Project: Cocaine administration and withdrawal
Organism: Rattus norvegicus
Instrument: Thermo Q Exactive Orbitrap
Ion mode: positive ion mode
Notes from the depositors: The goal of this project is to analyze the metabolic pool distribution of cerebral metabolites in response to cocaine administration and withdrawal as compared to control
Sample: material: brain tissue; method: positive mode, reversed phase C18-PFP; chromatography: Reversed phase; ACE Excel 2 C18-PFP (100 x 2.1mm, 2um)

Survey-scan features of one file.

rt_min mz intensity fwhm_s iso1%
0.50 146.2 9.4e5 4 -
0.54 136.9 7.9e5 4 -
0.54 164.8 4.3e5 4 -
0.54 138.2 2.6e5 4 -
0.54 119.2 2.0e5 4 -
0.55 123.0 8.6e6 4 14
0.55 150.9 4.4e6 4 17
0.55 218.8 1.4e6 4 -
0.55 105.1 1.3e6 4 14
0.55 166.8 6.2e5 4 -
0.55 103.3 5.8e5 4 -
0.55 139.0 4.9e5 4 5
0.55 220.9 4.5e5 4 22
0.55 133.0 4.3e5 4 15
0.55 219.9 4.1e5 4 -
0.55 166.2 2.9e5 3 -
0.55 89.3 2.1e5 3 -
0.55 234.7 1.8e5 3 27
0.55 163.0 1.5e5 4 -
0.55 232.8 1.5e5 4 -
0.55 121.1 1.5e5 3 -
0.55 400.4 1.2e5 3 -
0.55 194.8 1.2e5 3 -
0.56 178.9 2.5e5 4 -
0.56 246.8 1.2e5 4 -
0.57 147.2 3.8e6 2 8
0.60 168.9 5.9e5 3 -
0.60 207.1 2.8e5 3 -
0.60 185.1 2.4e5 3 -
0.60 578.8 1.3e5 2 36
0.60 562.7 1.2e5 2 -
0.61 191.0 4.6e5 3 7
0.61 107.1 4.3e5 3 6
0.61 274.9 2.3e5 3 -
0.61 342.8 2.0e5 2 -
0.61 494.7 1.5e5 2 17
0.61 291.0 1.4e5 3 -
0.61 326.8 1.3e5 3 -
0.61 426.8 1.3e5 2 -
0.61 243.0 1.3e5 2 -
0.61 358.9 1.2e5 2 -
0.61 510.8 1.2e5 2 28
0.62 152.4 1.2e5 3 -
0.62 213.1 3.3e5 1 -
0.62 194.1 2.9e5 3 -
0.62 178.2 1.5e5 3 -
0.63 175.2 6.6e6 2 7
0.63 156.2 1.4e6 4 9
0.63 128.2 2.2e5 1 -
0.63 197.1 2.1e5 1 -
0.64 104.2 2.3e7 2 6
0.64 252.9 5.0e5 1 -
0.64 330.0 2.0e5 1 -
0.64 266.3 1.8e5 2 -
0.64 164.1 1.2e5 3 -
0.64 224.2 3.0e5 2 11
0.64 133.2 1.9e5 2 -
0.65 90.2 2.5e7 2 3
0.65 184.1 1.4e6 2 -
0.65 216.1 4.9e5 2 11
0.65 178.9 4.7e5 2 -
0.65 215.0 3.3e5 2 -
0.65 134.2 2.3e5 2 -
0.65 151.1 1.6e5 2 -
0.65 277.0 7.9e5 2 13
0.65 276.3 1.7e5 2 -
0.66 162.2 4.2e6 2 10
0.66 258.2 3.8e6 2 11
0.66 120.2 2.6e6 2 -
0.66 270.0 3.8e5 2 12
0.66 306.9 3.4e5 2 13
0.66 132.2 2.6e5 2 -
0.66 294.7 1.4e5 2 -
0.66 209.0 1.3e5 2 -
0.67 148.1 1.1e7 2 6
0.67 299.9 1.7e5 2 15
0.67 291.2 1.4e5 2 17
0.67 198.2 8.0e5 3 11
0.67 334.8 5.5e5 2 12
0.67 327.7 2.8e5 3 15
0.67 207.9 2.4e5 2 -
0.67 265.1 1.5e5 1 -
0.68 121.2 6.0e5 2 9
0.68 252.1 3.6e5 2 -
0.68 166.1 1.3e6 2 8
0.68 169.2 5.4e5 3 -
0.68 349.9 1.7e5 2 19
0.68 248.1 1.5e5 2 -
0.69 286.0 1.3e6 2 7
0.69 278.9 8.5e5 2 12
0.69 118.2 6.8e5 2 13
0.69 170.1 4.9e5 3 12
0.69 205.2 2.4e5 3 24
0.69 285.0 2.2e5 3 -
0.69 187.9 1.8e5 3 -
0.69 472.7 1.8e5 2 19
0.69 465.7 1.7e5 2 16
0.69 181.0 1.4e5 5 -
0.69 383.7 1.2e5 2 13
0.71 146.2 5.1e5 2 -
0.71 99.1 3.9e5 2 -
0.71 153.0 2.7e5 2 -
0.71 282.2 2.2e5 3 -
0.71 538.6 1.5e5 2 17
0.71 880.3 1.3e5 3 -
0.71 529.6 1.2e5 2 25
0.71 191.0 1.1e6 2 4
0.71 440.8 9.6e5 2 13
0.71 173.1 3.7e5 2 -
0.71 310.1 2.4e5 2 14
0.71 127.2 2.2e5 2 12
0.71 342.8 1.3e5 5 -
0.72 93.1 1.0e7 9 3
0.72 104.2 1.0e6 2 6
0.72 185.0 8.0e5 4 -
0.72 782.7 7.6e5 2 28
0.72 684.8 7.4e5 2 19
0.72 124.9 5.8e5 12 -
0.72 514.8 2.7e5 2 19
0.72 360.0 2.6e5 4 23
0.72 325.0 2.0e5 2 17
0.73 111.0 1.3e6 8 5
0.73 203.2 5.6e5 2 17
0.73 157.1 5.3e5 2 12
0.73 124.3 1.5e5 4 -
0.73 162.2 2.9e5 3 -
0.73 222.1 1.5e5 5 -
0.74 116.1 3.3e7 2 6
0.74 230.9 8.5e5 2 7
0.74 207.8 4.1e5 2 -
0.74 457.9 3.3e5 2 18
0.74 176.0 1.3e5 2 -
0.74 207.2 1.2e5 3 -
0.76 110.3 8.2e5 13 -
0.76 190.2 1.2e5 4 -
0.78 272.0 3.7e5 3 16
0.78 352.9 2.2e5 2 12
0.79 198.1 2.2e5 3 16
0.79 508.8 2.1e5 2 20
0.79 758.7 2.3e5 2 34
0.80 175.2 9.5e5 3 -
0.80 602.8 3.1e5 5 21
0.81 486.8 3.0e5 3 18
0.82 522.0 5.8e5 3 20
0.82 504.7 4.1e5 3 16
0.83 176.2 6.2e5 3 11
0.85 255.1 2.0e6 2 13
0.86 150.1 1.1e6 2 11
0.86 102.2 1.9e5 12 -
0.87 135.0 2.0e5 3 -
0.88 228.1 4.0e5 2 14
0.89 683.9 3.5e5 2 30
0.89 666.8 6.0e5 2 26
0.90 219.2 1.5e5 2 24
0.91 278.1 8.3e5 3 13
0.91 160.2 3.8e5 2 11
0.91 136.1 2.5e5 2 13
0.93 174.1 5.6e5 2 9
0.94 207.1 1.3e5 2 17
0.95 784.0 7.7e5 2 38
0.95 118.1 3.5e7 3 5
0.95 234.9 1.5e6 2 10
0.95 234.2 3.8e5 2 -
0.95 178.0 1.2e5 3 -
0.96 209.8 3.2e5 3 9
0.96 360.5 1.3e5 2 -
0.97 146.2 7.7e5 2 -
0.97 244.0 4.1e5 2 13
1.01 130.2 8.5e5 2 10
1.01 846.0 4.6e5 4 -
1.01 217.2 2.0e5 2 16
1.02 104.2 5.1e5 3 -
1.02 113.1 4.2e5 2 -
1.02 189.2 2.2e5 2 16
1.03 324.0 1.6e5 3 -
1.03 245.0 1.4e5 2 -
1.04 828.8 7.6e5 5 36
1.04 828.1 2.0e5 2 -
1.04 847.0 1.6e5 5 30
1.06 256.1 1.6e5 2 15
1.07 170.1 7.8e6 2 9
1.07 91.2 2.1e5 3 -
1.07 998.0 2.1e5 3 42
1.08 130.2 2.2e5 2 -
1.08 185.1 2.1e5 3 -
1.09 169.1 1.4e6 2 -
1.09 336.9 5.5e5 2 14
1.09 504.5 2.8e5 2 32
1.09 672.4 3.0e5 2 -
1.10 124.1 1.0e6 2 -
1.10 488.7 1.4e5 2 25
1.10 153.1 2.1e7 2 6
1.10 304.7 1.8e5 1 17
1.10 488.1 1.4e5 3 -
1.11 198.1 2.4e5 2 19
1.11 301.7 1.6e5 2 17
1.12 150.1 8.5e6 2 7
1.12 990.9 4.7e5 2 44
1.12 297.7 3.0e5 1 18
1.12 102.2 2.6e5 21 -
1.12 316.9 1.3e5 2 23
1.13 280.1 4.0e6 2 13
1.13 149.0 1.8e6 2 -
1.13 166.0 8.5e5 5 9
1.13 131.1 1.6e5 2 -
1.14 137.1 1.5e6 2 8
1.14 247.2 3.3e5 2 15
1.14 123.1 3.2e5 2 -
1.14 230.2 2.2e5 2 13
1.14 114.2 7.1e5 2 10
1.22 667.0 1.6e5 2 6
1.24 739.2 5.3e5 2 -
1.24 316.2 4.1e5 2 19
1.24 658.0 2.0e5 3 50
1.24 346.2 1.3e5 2 16
1.24 747.6 3.2e5 2 19
1.25 828.8 3.0e5 2 -
1.26 901.1 3.0e5 2 27
1.26 896.6 1.3e5 2 -
1.27 153.1 1.4e6 2 7
1.27 202.2 2.4e5 2 14
1.27 909.7 1.4e5 3 42
1.27 982.5 1.3e5 3 40
1.27 259.1 4.8e5 2 13
1.27 312.1 4.4e5 3 15
1.27 124.2 3.5e5 3 -
1.28 139.0 1.9e5 3 -
1.28 221.2 1.8e5 2 -
1.28 107.1 1.6e5 2 -
1.28 332.1 1.4e5 4 17
1.28 981.9 1.3e5 2 -
1.29 225.1 2.0e6 2 10
1.29 241.2 3.0e5 10 13
1.29 348.1 1.4e5 2 17
1.29 223.1 1.3e5 2 -
1.29 130.1 6.2e5 2 -
1.29 162.0 1.9e5 2 -
1.29 147.1 1.6e5 2 -
1.30 288.8 1.7e5 2 -
1.31 233.2 3.3e5 2 13
1.32 186.1 5.8e6 2 9
1.32 374.1 1.5e5 2 -
1.32 428.9 1.4e5 3 -
1.33 429.7 9.0e5 2 16
1.33 488.7 4.7e5 2 19
1.33 673.1 2.4e5 2 -
1.33 375.0 1.5e5 2 -
1.33 182.2 4.1e5 2 13
1.33 190.1 1.6e5 3 -
1.34 245.1 1.3e6 3 12
1.34 326.2 1.4e5 2 22
1.35 118.2 5.5e5 3 -
1.36 196.1 6.2e5 2 10
1.36 174.2 1.4e5 2 -
1.37 119.1 4.3e5 2 11
1.37 136.1 2.3e5 2 -
1.38 238.1 8.0e5 2 12
1.38 181.1 1.8e5 4 -
1.39 386.0 2.3e5 2 24
1.40 164.1 1.8e5 2 17
1.40 260.2 1.5e5 2 21
1.41 145.2 1.5e5 18 -
1.42 135.1 1.7e5 2 -
1.42 152.1 1.6e5 2 -
1.42 96.2 1.5e5 5 -
1.43 268.1 1.8e5 2 -
1.44 262.8 2.3e6 2 15
1.44 132.1 4.2e7 2 6
1.44 262.2 4.3e5 3 -
1.44 252.1 3.6e5 2 13
1.44 538.0 2.8e5 2 28
1.44 86.2 2.2e5 3 12
1.45 276.1 1.6e5 2 16
1.47 284.0 9.2e5 2 15
1.48 269.0 1.6e6 2 15
1.48 551.7 4.8e5 2 23
1.48 135.1 2.0e7 2 7
1.48 402.7 1.3e6 2 16
1.48 536.8 1.2e6 2 21
1.48 536.2 1.5e5 2 -
1.49 399.8 1.4e6 2 19
1.49 399.1 3.9e5 1 -
1.49 265.2 2.0e5 3 -
1.50 132.2 3.8e7 3 6
1.50 265.8 1.0e6 2 15
1.50 262.1 2.8e5 3 -
1.50 86.3 1.8e5 3 -
1.51 262.8 1.7e6 2 14
1.51 191.9 1.3e5 3 23
1.55 159.1 4.4e5 2 13
1.56 126.1 2.4e5 2 -
1.58 212.0 2.0e5 2 21
1.58 194.1 1.4e5 3 -
1.58 294.1 4.0e6 3 13
1.59 180.2 6.1e5 2 18
1.60 288.2 2.0e5 2 18
1.61 371.1 4.4e5 2 19
1.62 285.0 2.2e5 2 16
1.62 456.1 1.2e5 4 17
1.64 183.1 1.9e5 2 -
1.64 162.1 1.4e5 3 -
1.66 198.1 2.8e5 2 -
1.67 285.0 1.9e5 2 18
1.71 133.1 1.6e5 3 -
1.72 209.1 6.1e6 2 10
1.72 298.0 2.1e5 2 15
1.75 283.0 1.5e5 2 14
1.78 186.1 1.4e5 18 -
1.78 290.1 1.2e5 2 17
1.83 174.2 2.1e7 2 8
1.83 347.0 5.4e5 2 19
1.83 96.0 2.3e5 11 -
1.83 360.1 1.8e5 2 -
1.85 339.0 4.4e5 2 12
1.85 247.1 1.9e5 2 18
1.85 166.1 4.4e7 2 9
1.85 330.2 2.7e5 3 -
1.85 120.2 1.9e5 2 -
1.86 330.8 2.1e6 2 20
1.87 198.1 3.7e6 2 10
1.90 328.1 2.3e6 3 17
1.90 186.1 1.4e5 19 -
1.91 360.2 1.8e5 2 -
1.91 455.7 1.2e5 3 -
1.93 551.0 1.5e5 2 28
1.94 189.1 1.3e5 2 17
1.95 520.0 3.4e5 2 24
1.95 269.1 2.0e5 2 18
1.97 133.1 1.5e5 2 -
2.00 220.2 3.7e6 2 9
2.00 460.9 1.4e5 2 18
2.01 384.1 8.0e5 2 19
2.01 96.1 2.8e5 2 -
2.02 473.2 1.3e5 2 17
2.03 374.9 9.4e5 2 19
2.03 357.4 2.3e5 3 -
2.03 358.0 2.1e6 2 18
2.03 714.9 5.3e5 3 45
2.03 374.2 1.9e5 2 -
2.03 316.3 1.4e5 2 20
2.03 714.3 1.4e5 1 -
2.03 386.1 1.2e5 2 11
2.04 342.0 1.3e5 2 33
2.05 189.2 1.4e5 2 -
2.05 420.0 1.3e5 2 -
2.06 418.0 2.1e5 3 -
2.07 438.9 2.4e5 2 -
2.09 96.0 3.4e5 2 -
2.10 625.4 4.7e5 2 -
2.10 375.7 2.4e5 2 -
2.11 469.4 7.2e5 2 -
2.11 162.1 1.4e5 2 -
2.11 403.2 1.3e5 2 24
2.12 357.9 2.7e5 2 18
2.13 316.1 3.4e5 2 15
2.16 367.1 7.6e5 2 19
2.17 210.1 1.4e7 2 12
2.17 419.0 4.2e5 1 30
2.17 418.3 1.9e5 1 -
2.18 209.2 1.1e6 2 -
2.18 196.1 6.4e5 2 14
2.18 404.9 2.1e5 2 32
2.18 413.3 1.5e5 3 -
2.19 414.0 5.3e5 2 25
2.19 399.9 3.8e5 2 21
2.20 205.1 3.4e7 2 12
2.20 408.9 2.1e6 2 22
2.20 408.3 2.6e5 2 -
2.20 816.6 2.1e5 2 -
2.20 188.2 1.9e5 2 14
2.20 117.1 1.7e5 2 -
2.20 288.2 1.5e5 2 19
2.20 471.9 1.5e5 2 12
2.21 96.1 2.4e5 4 -
2.22 256.0 2.3e5 2 15
2.25 464.8 2.3e5 2 -
2.27 316.2 1.4e5 2 20
2.28 459.6 2.4e5 3 -
2.28 612.3 1.4e5 3 -
2.28 367.9 1.3e5 3 11
2.33 130.2 2.4e6 2 10
2.34 225.9 1.5e5 2 -
2.37 146.2 1.5e5 3 -
2.39 95.7 1.6e5 10 -
2.42 626.0 1.6e5 2 -
2.42 813.7 1.5e5 2 9
2.43 114.2 3.1e5 3 15
2.44 300.1 3.3e5 2 17
2.44 596.2 2.5e5 2 -
2.44 261.1 1.4e5 2 -
2.46 440.3 2.2e5 2 -
2.46 571.4 1.9e5 2 17
2.49 469.6 3.9e5 2 5
2.49 227.2 4.1e5 18 15
2.49 703.6 1.5e5 2 28
2.50 198.1 2.1e5 2 -
2.51 197.1 6.0e5 2 -
2.52 416.1 1.2e6 2 28
2.53 170.2 1.8e6 2 13
2.53 187.0 5.9e5 2 14
